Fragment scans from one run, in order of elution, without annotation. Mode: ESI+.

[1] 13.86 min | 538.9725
# m/e;rel_int
73.0623;125
128.9519;999
186.9924;276
268.9900;85
292.9609;49

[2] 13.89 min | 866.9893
# m/e;rel_int
268.9498;157
269.0017;929
292.9606;218
351.1501;55
374.9608;489
393.9934;333
433.0013;219
434.9787;448
521.1453;218
538.9675;999
620.9774;450
640.9780;227
679.0114;324
702.9808;118
784.9802;207
805.9771;122

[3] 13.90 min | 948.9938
# m/e;rel_int
104.9911;221
268.9966;999
292.9547;195
434.0071;230
515.0117;225
538.9671;372
557.9988;279
602.9545;182
620.9763;370
639.0035;250
784.5654;147
784.9687;151
808.2867;112
845.9950;207
846.9981;186
848.9203;135
886.9855;86
922.5694;158
928.9666;189

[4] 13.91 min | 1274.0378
# m/e;rel_int
268.9991;125
433.0000;571
433.9988;202
515.0054;999
597.0152;167
638.9967;137
658.9642;66
679.0124;67
721.0020;619
723.0696;112
723.8938;81
761.0154;132
803.0001;270
843.0079;403
863.9324;89
886.0137;120
968.0341;60
1008.0394;87
1019.9720;64
1111.0061;95
1120.5559;291
1131.0155;185

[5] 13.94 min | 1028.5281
# m/e;rel_int
186.9939;679
268.9971;999
350.9970;155
392.9912;446
433.0065;854
474.9911;360
482.8724;452
515.0065;781
516.0110;203
556.9961;544
597.0089;473
638.9983;601
720.9991;813
722.0013;339
762.9877;150
804.0095;169
812.6101;243
843.0137;427
860.9648;169
885.0208;168
967.0134;375
1028.5402;265

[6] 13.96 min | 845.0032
# m/e;rel_int
106.9937;115
186.9953;167
222.1172;104
228.9816;376
268.9978;999
271.0059;107
351.0327;107
352.9728;447
392.9908;132
418.9838;85
433.0034;285
434.9763;630
435.0056;247
474.9983;165
515.0122;218
516.9802;722
556.9855;83
598.9847;533
599.9817;94
680.9901;276
681.9839;153
764.9649;139

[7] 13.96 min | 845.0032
# m/e;rel_int
104.9910;196
186.9928;257
228.9807;201
268.9971;650
270.9659;99
433.0059;185
434.0028;135
434.9759;259
435.0084;128
435.9720;92
515.0065;116
516.0077;153
516.9774;536
517.9774;144
556.9961;152
597.0031;132
598.9835;772
680.9874;999
681.9944;197
720.9968;91
762.9929;344
844.9927;301

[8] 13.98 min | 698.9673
# m/e;rel_int
80.9485;120
186.9974;379
228.9812;91
260.1546;107
268.9994;999
269.9998;266
348.9933;241
370.9186;134
392.9901;278
410.9358;84
433.0028;348
435.0151;139
438.0065;67
474.9939;423
492.9240;167
515.0104;522
534.9249;89
557.0028;497
582.9722;70
594.9427;110
616.9225;364
638.9974;134

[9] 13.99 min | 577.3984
# m/e;rel_int
68.0113;245
68.0249;38
104.9904;359
128.9542;42
186.9951;218
188.0001;90
228.9838;999
229.9793;53
230.9542;75
244.9561;48
268.9974;240
269.0327;142
331.0195;59
352.9724;129
389.9689;55
392.9008;29
392.9886;77
394.9627;262
476.9640;77
496.1328;67
577.3906;828

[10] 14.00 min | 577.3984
# m/e;rel_int
105.9986;89
120.9665;107
186.9948;660
228.9845;758
268.9976;545
270.0310;57
310.9837;44
352.9657;53
392.9886;477
413.2673;54
433.0092;324
434.9807;223
461.0576;45
474.9873;238
476.9639;64
556.9886;174
558.9660;48
577.3932;999

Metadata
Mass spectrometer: 6560 Q-TOF LC/MS
Study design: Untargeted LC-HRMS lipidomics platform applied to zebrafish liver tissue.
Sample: run type: pooled QC
Study: Lipidomics of zebrafish liver tissues
Keywords: lipidomics
Accession: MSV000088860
